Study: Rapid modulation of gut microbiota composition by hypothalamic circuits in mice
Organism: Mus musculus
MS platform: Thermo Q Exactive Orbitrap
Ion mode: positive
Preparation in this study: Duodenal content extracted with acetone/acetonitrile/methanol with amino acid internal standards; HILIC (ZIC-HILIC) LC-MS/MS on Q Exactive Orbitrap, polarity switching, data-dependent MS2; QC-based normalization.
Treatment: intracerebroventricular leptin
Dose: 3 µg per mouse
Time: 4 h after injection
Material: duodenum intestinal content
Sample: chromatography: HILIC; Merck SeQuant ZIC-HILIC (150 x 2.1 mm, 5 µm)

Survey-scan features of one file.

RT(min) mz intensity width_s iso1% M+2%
21.89 229.1544 3.0e4 93 - -
22.05 123.0854 1.8e5 725 10 -
22.05 79.0430 3.6e4 65 - -
22.10 95.0634 3.1e4 35 - -
22.10 164.9204 2.9e4 51 - -
22.10 188.1280 2.8e4 371 - -
22.27 82.0526 5.0e4 45 - -
22.37 174.1348 7.6e4 19 - -
22.48 81.0482 5.0e4 26 - -
22.48 114.0722 3.7e4 35 - -
22.48 236.9067 3.2e4 100 - -
22.53 141.9581 7.3e4 187 - -
22.59 104.0706 8.7e5 52 - -
22.59 122.0843 4.6e5 23 - -
22.59 84.0574 3.8e5 206 - -
22.59 72.0808 3.7e5 280 - -
22.59 96.0572 3.6e4 39 - -
22.59 138.1156 3.3e4 45 - -
22.64 182.9851 1.3e6 930 6 -
22.64 137.0457 5.6e5 68 - -
22.64 79.9897 5.5e5 203 - -
22.64 197.0007 4.4e5 635 7 -
22.64 224.0114 1.5e5 161 - -
22.64 223.9615 3.7e4 174 - -
22.70 250.9722 3.5e4 55 - -
22.75 209.9458 1.5e5 168 - -
22.75 215.9795 3.0e4 155 - -
22.81 141.1134 4.3e5 16 - -
23.07 141.1134 4.7e5 13 - -
23.07 83.0807 1.4e5 36 - -
23.07 82.0526 4.1e4 29 - -
23.07 136.1120 3.0e4 90 - -
23.13 107.9668 1.2e6 216 - -
23.13 79.0291 4.6e5 258 - -
23.13 94.0525 3.4e5 119 - -
23.13 132.0031 3.5e4 322 - -
23.13 81.0647 3.4e4 42 - -
23.13 90.0942 2.9e4 45 - -
23.18 175.9541 7.9e4 300 - -
23.18 277.9216 6.8e4 126 - -
23.18 139.9146 3.2e4 142 - -
23.18 114.0721 3.0e4 87 - -
23.24 110.0600 1.1e5 100 - -
23.24 132.9871 3.3e4 187 - -
23.24 183.9650 2.8e4 164 - -
23.29 158.9640 8.8e4 280 - -
23.29 167.9224 3.9e4 148 - -
23.34 227.9253 4.6e4 45 - -
23.40 243.9413 3.2e4 180 - -
23.50 83.0803 1.2e5 19 - -
23.56 116.0705 8.2e5 19 - -
23.61 82.0526 4.7e4 35 - -
23.66 81.0422 7.8e4 58 - -
23.72 83.0402 1.2e5 16 - -
23.72 114.0621 6.0e4 200 - -
23.72 182.0220 5.8e4 32 - -
23.72 171.1127 2.9e4 32 - -
23.77 151.0614 1.6e6 152 - -
23.77 130.1590 1.2e6 203 - -
23.77 139.9878 3.7e5 52 5 34
23.77 67.0418 2.9e5 42 - -
23.77 201.9755 2.5e5 39 - -
23.77 194.1175 2.0e5 959 - -
23.77 181.0143 1.8e5 55 - -
23.77 215.9835 6.2e4 58 - -
23.77 244.9973 5.2e4 55 - -
23.77 131.5334 5.2e4 29 - -
23.77 111.0201 4.9e4 45 - -
23.77 217.9792 4.1e4 42 - -
23.77 238.9070 2.8e4 48 - -
23.83 184.9854 9.7e5 39 5 38
23.83 116.0705 8.0e5 19 - -
23.83 137.0457 5.4e5 42 - -
23.83 141.1134 5.0e5 90 - -
23.83 199.0011 4.0e5 39 6 39
23.83 226.0118 3.4e5 39 9 42
23.83 62.0603 3.0e5 35 - -
23.83 83.0629 2.6e5 23 - -
23.83 151.0964 2.0e5 606 - -
23.83 243.0019 1.4e5 39 - -
23.83 203.9710 9.8e4 42 - -
23.83 96.0573 3.7e4 100 - -
23.88 88.0756 1.1e6 87 - -
23.88 211.9463 7.7e4 39 - -
23.88 183.0097 6.8e4 55 - -
23.88 188.9783 5.5e4 29 - -
23.88 143.9584 3.5e4 55 - -
23.88 174.9566 3.4e4 68 - -
23.88 195.0054 3.2e4 35 - -
23.88 330.9151 3.0e4 35 - -
23.88 225.9620 2.9e4 32 - -
23.88 202.9941 2.8e4 39 - -
24.31 69.0448 1.7e5 139 - -
24.36 116.0705 7.9e5 45 - -
24.36 74.0601 5.5e5 84 - -
24.36 79.0291 4.2e5 19 - -
24.36 67.0418 3.2e5 29 - -
24.36 132.0767 2.8e5 13 - -
24.69 83.0812 1.3e5 36 - -
24.74 82.0481 6.3e5 39 - -
